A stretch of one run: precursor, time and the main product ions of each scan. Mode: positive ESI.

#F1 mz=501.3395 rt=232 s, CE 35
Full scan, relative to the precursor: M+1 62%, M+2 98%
strong (>30%): 501.340
weak (<5%): 443.335 319.137 370.311 293.021 144.044 251.211 119.952 69.027

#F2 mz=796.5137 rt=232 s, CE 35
strong (>30%): 796.524
medium (5-30%): 227.201
weak (<5%): 290.681 200.146 196.903 89.059 146.015 110.064

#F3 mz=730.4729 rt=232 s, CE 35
strong (>30%): 730.482
medium (5-30%): 89.060
weak (<5%): 713.572 133.087 177.113 152.950 127.070 151.103 129.947

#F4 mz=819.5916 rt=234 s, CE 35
strong (>30%): 819.591
medium (5-30%): 515.347 682.090 396.888 499.910 107.843 132.915 89.060

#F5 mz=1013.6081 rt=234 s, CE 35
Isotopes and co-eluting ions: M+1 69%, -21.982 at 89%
strong (>30%): 943.574 830.491 897.568 784.486 683.423
medium (5-30%): 637.418 682.422 520.360 829.490 519.356

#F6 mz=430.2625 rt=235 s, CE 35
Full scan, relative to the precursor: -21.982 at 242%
strong (>30%): 358.309
medium (5-30%): 430.262 164.920
weak (<5%): 80.038

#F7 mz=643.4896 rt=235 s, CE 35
strong (>30%): 643.491 89.060 133.086 104.869 121.093 609.556 388.275

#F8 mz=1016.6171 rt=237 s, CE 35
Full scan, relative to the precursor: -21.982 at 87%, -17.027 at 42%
strong (>30%): 1016.617
medium (5-30%): 945.580 899.575 832.495
weak (<5%): 831.492 785.489 786.490 944.573 638.421 685.426

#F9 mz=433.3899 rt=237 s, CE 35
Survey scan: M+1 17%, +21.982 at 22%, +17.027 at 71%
strong (>30%): 71.085 85.101 70.065 133.086 89.059 221.276

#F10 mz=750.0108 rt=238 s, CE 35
strong (>30%): 133.086 613.525 728.999 294.737 89.060 244.175 180.814 86.096 373.200 162.867

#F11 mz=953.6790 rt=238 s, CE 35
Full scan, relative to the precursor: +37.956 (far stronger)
strong (>30%): 953.674
weak (<5%): 482.653 554.872 240.990 161.934 133.086 110.040 105.966 112.902

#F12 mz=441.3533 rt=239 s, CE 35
strong (>30%): 441.356 89.060
medium (5-30%): 72.908 234.769 186.975 90.939 133.086 180.822 178.920 194.953

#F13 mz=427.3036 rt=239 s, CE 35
strong (>30%): 427.307 71.085 111.044 101.060 147.065 129.054 148.997 404.876 369.126 270.812

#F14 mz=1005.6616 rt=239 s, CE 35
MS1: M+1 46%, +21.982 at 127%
strong (>30%): 596.307 582.291 578.296
medium (5-30%): 564.285 207.114 893.161 318.144 943.573 512.977 398.136

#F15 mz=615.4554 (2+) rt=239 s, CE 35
strong (>30%): 617.475 617.598
medium (5-30%): 337.235 173.461 335.219
weak (<5%): 133.086

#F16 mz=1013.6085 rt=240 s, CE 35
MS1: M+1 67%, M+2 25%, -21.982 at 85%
strong (>30%): 1013.608
medium (5-30%): 942.571 829.487 896.565 783.482 682.419
weak (<5%): 636.414 519.356 501.345 811.476

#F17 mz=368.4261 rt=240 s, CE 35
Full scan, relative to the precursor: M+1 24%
strong (>30%): 368.426
weak (<5%): 130.065 71.085 85.101

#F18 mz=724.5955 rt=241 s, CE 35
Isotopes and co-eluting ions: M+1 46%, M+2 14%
strong (>30%): 86.097 231.172 449.378 421.383
medium (5-30%): 679.543 580.473 651.547 344.258 199.182 467.388

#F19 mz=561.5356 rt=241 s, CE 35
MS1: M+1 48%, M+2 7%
strong (>30%): 561.535
medium (5-30%): 543.524
weak (<5%): 383.314 130.065 516.364

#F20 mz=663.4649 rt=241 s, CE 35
strong (>30%): 663.468
medium (5-30%): 495.268 551.331 439.205 607.394
weak (<5%): 383.140 130.065 327.078 523.721 284.801

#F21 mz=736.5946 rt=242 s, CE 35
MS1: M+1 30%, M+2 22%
strong (>30%): 217.155 86.096 447.395 592.468 475.390 691.538
medium (5-30%): 663.544 330.240 493.398 213.159

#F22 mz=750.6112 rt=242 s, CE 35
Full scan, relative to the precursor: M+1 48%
strong (>30%): 86.096 231.170 706.555 476.394 607.487 448.398 232.174 678.562
medium (5-30%): 475.390 593.471

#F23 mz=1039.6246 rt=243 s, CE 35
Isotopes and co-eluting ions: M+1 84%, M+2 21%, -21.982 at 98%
strong (>30%): 1039.624
medium (5-30%): 968.587 855.502 809.499 708.434
weak (<5%): 922.581 662.431 545.372 994.637 159.091

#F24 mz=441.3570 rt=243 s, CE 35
strong (>30%): 441.355 133.086 89.059 373.271 307.767 71.085 82.922 273.119 110.128 312.948

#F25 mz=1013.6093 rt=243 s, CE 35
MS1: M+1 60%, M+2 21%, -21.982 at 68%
strong (>30%): 1013.607
medium (5-30%): 942.570 829.486 896.564 783.480 682.418
weak (<5%): 636.413 519.355 535.253 501.345

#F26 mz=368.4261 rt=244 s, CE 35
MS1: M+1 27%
strong (>30%): 368.426
weak (<5%): 130.065 173.464

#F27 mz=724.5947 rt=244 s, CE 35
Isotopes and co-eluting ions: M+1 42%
strong (>30%): 86.097 231.172 449.378 421.383 679.543
medium (5-30%): 566.457 580.473 651.547 467.389 344.258

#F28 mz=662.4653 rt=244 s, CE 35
strong (>30%): 380.332 662.464 168.101 569.161 440.030 95.049 138.106

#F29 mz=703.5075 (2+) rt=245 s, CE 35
strong (>30%): 231.170 475.390 447.395 606.484
medium (5-30%): 592.468 705.551 493.400 677.558 344.255 173.457

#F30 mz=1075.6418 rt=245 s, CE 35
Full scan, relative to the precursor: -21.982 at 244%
strong (>30%): 1075.643
medium (5-30%): 668.439 928.573
weak (<5%): 728.703 262.978 879.323 967.047 508.428 237.169 255.117

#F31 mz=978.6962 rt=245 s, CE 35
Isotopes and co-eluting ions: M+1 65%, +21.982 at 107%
strong (>30%): 905.244 545.233 185.140 121.137 114.890

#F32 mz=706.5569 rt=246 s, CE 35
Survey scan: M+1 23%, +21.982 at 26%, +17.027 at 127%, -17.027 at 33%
strong (>30%): 86.097 231.172
medium (5-30%): 476.396 448.402 232.175 87.100 475.392 607.488 494.407 577.337

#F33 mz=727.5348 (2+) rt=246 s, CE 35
strong (>30%): 727.534
medium (5-30%): 515.382 628.466 173.464 614.450
weak (<5%): 697.523 469.377 402.299 582.457 133.086

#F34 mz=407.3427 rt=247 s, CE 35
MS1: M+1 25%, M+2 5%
strong (>30%): 407.343
weak (<5%): 182.084 195.092

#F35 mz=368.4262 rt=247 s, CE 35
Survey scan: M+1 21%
strong (>30%): 368.426
weak (<5%): 130.065 307.258 101.060 210.138 176.083 222.965 103.066 171.045 180.215

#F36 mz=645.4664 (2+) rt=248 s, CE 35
strong (>30%): 173.462 184.073
medium (5-30%): 647.609 647.452 133.086 647.556 1275.468 423.537 323.742 907.425

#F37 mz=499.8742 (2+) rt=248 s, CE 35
strong (>30%): 173.465 173.456
medium (5-30%): 261.964 600.049 429.152 260.323 631.297 133.086 208.079 280.787

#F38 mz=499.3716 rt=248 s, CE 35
strong (>30%): 130.065 89.060 355.313 375.733 317.124 370.868 339.736 174.036

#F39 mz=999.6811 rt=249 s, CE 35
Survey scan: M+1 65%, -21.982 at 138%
strong (>30%): 999.682
medium (5-30%): 955.656
weak (<5%): 111.078 981.673 111.074 911.630 697.858 366.210 424.855 857.917

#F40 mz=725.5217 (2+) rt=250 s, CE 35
strong (>30%): 727.534
medium (5-30%): 515.382 614.450 173.457 628.466 727.613 173.466
weak (<5%): 697.526

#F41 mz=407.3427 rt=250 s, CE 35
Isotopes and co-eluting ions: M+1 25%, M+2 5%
strong (>30%): 407.342
weak (<5%): 182.084 195.091 89.060

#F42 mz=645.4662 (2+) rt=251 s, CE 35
strong (>30%): 173.461 184.073
medium (5-30%): 647.513 647.612 647.457 647.561 1085.633 647.725 305.266 741.534

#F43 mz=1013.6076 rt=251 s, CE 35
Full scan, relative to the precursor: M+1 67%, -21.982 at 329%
strong (>30%): 1013.607
medium (5-30%): 942.569 829.486 896.565
weak (<5%): 783.482 636.414 682.418 519.356 501.346 535.257

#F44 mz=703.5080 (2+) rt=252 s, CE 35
strong (>30%): 231.170 173.461 447.395 475.390 592.469
medium (5-30%): 705.552 677.558 493.401 606.484 185.165

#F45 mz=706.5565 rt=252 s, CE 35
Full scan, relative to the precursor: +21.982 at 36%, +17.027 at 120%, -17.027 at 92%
strong (>30%): 86.097 231.172 476.398
medium (5-30%): 448.400 185.165 475.394 87.100 232.175 593.475 612.418

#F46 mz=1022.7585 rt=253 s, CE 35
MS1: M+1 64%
strong (>30%): 978.703 558.325 559.327 541.318
medium (5-30%): 960.693 540.315 112.075 1006.648 744.337 373.836

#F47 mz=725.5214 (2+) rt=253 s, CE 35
strong (>30%): 727.534 727.613 173.465
medium (5-30%): 173.455 515.381 614.449 628.464
weak (<5%): 727.425 133.086 853.316

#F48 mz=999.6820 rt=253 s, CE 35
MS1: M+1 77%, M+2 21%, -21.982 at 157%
strong (>30%): 999.683
medium (5-30%): 955.657
weak (<5%): 981.670 971.690 111.078 911.626 783.643 427.021 533.842 665.042

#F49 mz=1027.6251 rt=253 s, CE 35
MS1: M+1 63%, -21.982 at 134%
strong (>30%): 1027.624
medium (5-30%): 956.587 942.571 843.505
weak (<5%): 829.489 696.435 797.498 910.577 533.370 636.414

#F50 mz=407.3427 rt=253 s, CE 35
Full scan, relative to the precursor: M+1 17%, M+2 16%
strong (>30%): 407.343
weak (<5%): 182.084 89.060 321.075 111.098 187.017 256.251 152.016 334.361

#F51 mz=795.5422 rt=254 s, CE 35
strong (>30%): 795.543
medium (5-30%): 558.363 391.973 425.260 252.172 133.835 139.936 115.072
weak (<5%): 95.066 94.042

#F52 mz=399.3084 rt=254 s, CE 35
strong (>30%): 399.309
medium (5-30%): 302.048 361.257 126.122 386.269 365.848 110.986

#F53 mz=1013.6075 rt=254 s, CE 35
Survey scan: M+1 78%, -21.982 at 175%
strong (>30%): 1013.607
medium (5-30%): 942.570 896.565 829.487 682.418 783.481
weak (<5%): 636.413 519.355 501.345 473.350

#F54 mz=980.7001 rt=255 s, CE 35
strong (>30%): 524.341 662.065 327.663 882.396 492.599 852.638 719.709 695.038 208.204 149.944

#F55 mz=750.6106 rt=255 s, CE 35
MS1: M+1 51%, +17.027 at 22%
strong (>30%): 231.170 86.096 593.473 706.555 476.393 448.398 232.174
medium (5-30%): 447.396 678.562 475.390

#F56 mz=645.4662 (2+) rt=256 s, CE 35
strong (>30%): 173.459 184.073 647.439
medium (5-30%): 647.608 647.501 1091.564 340.299 502.766 144.862 142.867

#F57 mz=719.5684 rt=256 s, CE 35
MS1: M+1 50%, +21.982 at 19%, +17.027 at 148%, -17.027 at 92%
strong (>30%): 86.097 245.188 475.394 447.398
medium (5-30%): 199.182 606.488 227.177 691.578 132.103 493.404

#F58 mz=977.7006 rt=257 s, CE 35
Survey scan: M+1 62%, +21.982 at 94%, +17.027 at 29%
strong (>30%): 558.325 540.314 977.704
medium (5-30%): 959.686 112.076 353.219 255.181 608.277 959.142 832.564

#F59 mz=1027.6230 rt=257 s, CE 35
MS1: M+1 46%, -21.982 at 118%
strong (>30%): 1027.623
medium (5-30%): 956.586 942.569
weak (<5%): 910.577 829.487 843.497 682.418 934.843 472.165 547.528

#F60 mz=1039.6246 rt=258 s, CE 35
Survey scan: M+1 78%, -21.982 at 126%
strong (>30%): 1039.623
medium (5-30%): 922.581 968.586 855.504
weak (<5%): 994.638 708.433 418.024 515.430 239.907 194.228

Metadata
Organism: Homo sapiens
Acquired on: Obitrap ID-X Tribrid
Decomposition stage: Skeletonised
Material: tibial bone
Time: 834 days post-mortem
Method: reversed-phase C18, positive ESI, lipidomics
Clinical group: deceased body donor
Study: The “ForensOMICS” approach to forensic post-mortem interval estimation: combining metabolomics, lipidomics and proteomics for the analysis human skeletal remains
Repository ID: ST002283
